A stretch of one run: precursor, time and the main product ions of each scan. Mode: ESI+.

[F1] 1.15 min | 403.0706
84.045 8
84.082 4
145.069 5
169.049 5
203.002 44
204.004 7
221.012 100
237.127 5
239.023 77
240.026 5
257.034 53
258.040 8
295.046 5
353.060 7

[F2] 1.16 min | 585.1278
203.002 28
221.013 78
222.017 12
239.023 100
240.029 10
246.047 13
257.034 67
258.037 10
275.043 9
367.051 8
385.059 38
403.068 57
404.074 18
421.079 14

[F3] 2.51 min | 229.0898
115.056 5
131.049 4
142.064 4
146.062 13
159.045 5
175.040 12
183.092 100
184.007 9
184.096 15
202.019 8
213.052 7
214.063 5
220.028 8
229.088 17

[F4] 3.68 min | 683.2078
84.080 5
86.098 4
120.081 5
129.102 7
180.100 5
295.096 6
353.099 100
354.102 21
355.105 5
464.216 31
465.220 5
476.201 5
540.190 4
589.299 29

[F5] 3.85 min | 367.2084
86.096 7
105.072 8
110.072 13
121.104 8
122.094 7
133.101 5
145.101 10
147.120 6
149.061 6
159.116 6
175.116 5
189.124 6
365.193 11
367.209 100

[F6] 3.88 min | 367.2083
114.066 16
123.080 10
130.088 13
131.090 10
137.062 10
143.085 10
152.142 10
159.116 11
161.096 10
325.195 11
348.218 11
349.193 15
365.199 21
367.207 100

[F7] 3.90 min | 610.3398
120.080 6
301.154 6
343.162 10
344.168 14
345.175 5
354.165 5
359.159 19
394.215 9
466.233 100
467.239 69
468.247 38
469.252 9
591.315 36
592.319 13

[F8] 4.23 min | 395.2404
95.086 9
109.065 7
110.071 6
121.064 4
121.102 5
133.103 7
139.112 5
145.102 4
211.130 5
223.148 5
377.231 8
379.244 5
393.224 8
395.240 100

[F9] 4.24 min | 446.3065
110.071 9
118.086 100
119.090 11
129.101 7
131.088 6
133.030 9
136.061 20
145.104 6
150.059 6
151.111 6
156.078 8
159.116 7
444.266 6
446.309 10

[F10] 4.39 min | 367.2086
95.088 6
110.072 8
119.086 6
123.068 8
124.075 8
133.099 6
135.115 6
147.118 8
180.102 8
184.131 7
210.149 14
224.164 7
365.181 6
367.210 100

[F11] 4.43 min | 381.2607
110.072 9
114.066 8
147.117 9
149.059 11
163.074 10
202.122 13
204.177 9
220.133 10
267.204 10
275.204 14
283.164 10
321.205 9
361.232 9
381.260 100

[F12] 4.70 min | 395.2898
147.081 5
151.077 5
161.095 4
163.075 5
175.076 6
245.190 5
254.117 5
272.127 100
273.131 12
273.187 5
330.242 12
359.268 7
377.278 7
393.221 4

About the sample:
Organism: Mus musculus
Acquired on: maXis
Sex: male
Method: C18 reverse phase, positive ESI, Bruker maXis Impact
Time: day 10
Health: healthy
Treatment: Salmonella infection
Material: feces
Extract: 50% methanol
Dataset: SEED - Mouse Fecal Samples
